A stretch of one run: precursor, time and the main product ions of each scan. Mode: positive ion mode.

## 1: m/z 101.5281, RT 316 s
56.9655;100 70.0131;16 79.0184;49 88.0236;15

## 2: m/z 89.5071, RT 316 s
61.0291;17 70.0659;4 72.0450;14 72.0813;100

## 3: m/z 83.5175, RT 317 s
56.0502;100 60.0629;21 65.0951;20

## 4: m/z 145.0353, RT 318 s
60.9871;5 62.9297;3 78.9975;7 97.0079;11 104.0089;4 121.9662;6 122.0193;100 145.0351;15

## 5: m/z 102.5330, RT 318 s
56.9655;100 70.0131;8 79.0183;45 88.0235;21

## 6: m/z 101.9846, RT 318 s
56.9655;100 70.0132;16 79.0184;54 88.0236;24

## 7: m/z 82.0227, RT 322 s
53.2560;5 56.9655;100 58.5053;4 67.5105;13 75.2449;3 79.0183;6

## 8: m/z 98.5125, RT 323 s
56.9655;100

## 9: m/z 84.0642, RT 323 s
56.0502;100 67.0547;4

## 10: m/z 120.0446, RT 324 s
74.0606;21 102.0916;100 103.0551;6 113.1368;5 120.0443;14

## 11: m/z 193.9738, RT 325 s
56.9655;4 58.0658;24 107.0493;16 135.0440;100 151.0626;3 166.0866;3 170.9577;4 179.0939;4

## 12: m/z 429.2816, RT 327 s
51.0870;1 56.2027;1 68.6063;1 70.8376;6 74.2337;1 92.1316;2 105.4575;1 387.2337;10 429.2806;100

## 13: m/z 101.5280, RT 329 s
56.9655;100 70.0131;18 79.0183;53 88.0235;17

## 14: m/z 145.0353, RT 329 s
60.9871;4 78.9976;6 97.0079;10 104.0088;5 121.9662;7 122.0193;100 145.0351;16

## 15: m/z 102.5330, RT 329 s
56.9655;100 70.0132;11 79.0184;42 88.0236;20

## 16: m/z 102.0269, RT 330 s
56.9655;100 70.0131;16 79.0184;52 88.0235;26

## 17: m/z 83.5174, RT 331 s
56.0503;100 66.9816;19 70.9313;90

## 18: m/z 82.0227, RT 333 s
53.3268;4 54.3878;5 55.4591;5 55.4883;4 56.9654;100 58.5053;6 59.0841;4 67.5104;27

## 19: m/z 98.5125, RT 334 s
56.9655;100

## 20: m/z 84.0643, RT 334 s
56.0502;100 67.0547;4 69.0577;3 72.0727;3

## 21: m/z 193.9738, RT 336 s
56.9655;4 58.0658;25 107.0494;20 135.0440;100

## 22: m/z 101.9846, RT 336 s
56.9655;100 70.0130;10 79.0184;51 88.0236;23

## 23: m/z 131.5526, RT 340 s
69.0705;5 78.9973;5 80.9933;5 86.0968;73 97.0079;12 99.0036;49 122.0193;100

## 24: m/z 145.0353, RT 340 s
60.9872;4 62.9298;3 78.9976;6 97.0079;11 104.0088;4 121.9662;9 122.0193;100 145.0352;17

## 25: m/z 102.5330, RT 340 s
56.9655;100 70.0130;8 71.0839;4 79.0183;38 88.0235;23

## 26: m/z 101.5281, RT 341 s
56.9655;100 70.0131;17 79.0183;49 88.0235;16

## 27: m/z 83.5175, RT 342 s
55.0548;45 56.0503;100 63.8916;44

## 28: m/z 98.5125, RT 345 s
56.9655;100 70.0656;4

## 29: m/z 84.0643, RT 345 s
56.0502;100 69.9610;21

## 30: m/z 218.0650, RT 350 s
53.0393;4 56.9655;18 95.0495;9 105.0337;100 106.0369;3 179.0012;8 197.0121;34 215.0221;9

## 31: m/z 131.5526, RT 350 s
60.9871;3 69.0706;4 78.9976;6 80.9933;4 86.0968;77 97.0080;10 99.0036;53 122.0193;100

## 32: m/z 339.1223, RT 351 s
137.0231;2 144.0808;7 171.0441;5 225.0911;2 295.0967;2 306.0885;9 309.0750;51 323.0923;5 324.0985;31 339.1209;100

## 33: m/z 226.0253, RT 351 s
56.9655;10 78.9949;11 84.9602;3 103.0070;6 142.9926;100 175.0279;4 176.9900;3 184.9409;4 188.9933;7 193.9459;14 194.9996;6 202.9517;4 203.0091;7 216.9838;4

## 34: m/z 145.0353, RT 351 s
60.9872;4 62.9297;4 78.9976;6 97.0079;12 104.0087;4 121.9663;9 122.0193;100 145.0352;20

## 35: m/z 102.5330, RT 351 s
56.9655;100 70.0131;14 79.0184;46 88.0236;16

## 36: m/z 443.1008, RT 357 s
56.9655;13 105.0337;47 149.0596;63 163.0272;7 179.0014;10 197.0120;45 215.0221;13 220.0274;7 267.0535;13 293.0684;2 311.0793;9 415.1070;5 443.1006;100

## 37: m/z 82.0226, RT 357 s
56.9655;100 72.9313;5 79.0183;8

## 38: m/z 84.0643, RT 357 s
56.0502;100

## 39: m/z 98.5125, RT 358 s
56.9655;100 57.0453;4 70.0656;4

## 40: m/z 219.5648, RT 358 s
53.0393;5 56.9655;14 95.0495;9 105.0337;100 106.0370;5 163.0277;7 179.0011;7 197.0120;27 215.0227;7

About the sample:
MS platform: Q Exactive Plus
Method: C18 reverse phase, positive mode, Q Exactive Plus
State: CA
Setting: city: Ladera Ranch
Material: backyard soil
Extract: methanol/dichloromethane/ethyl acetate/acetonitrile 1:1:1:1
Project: Universtiy of Oklahoma USA soils 2019
Repository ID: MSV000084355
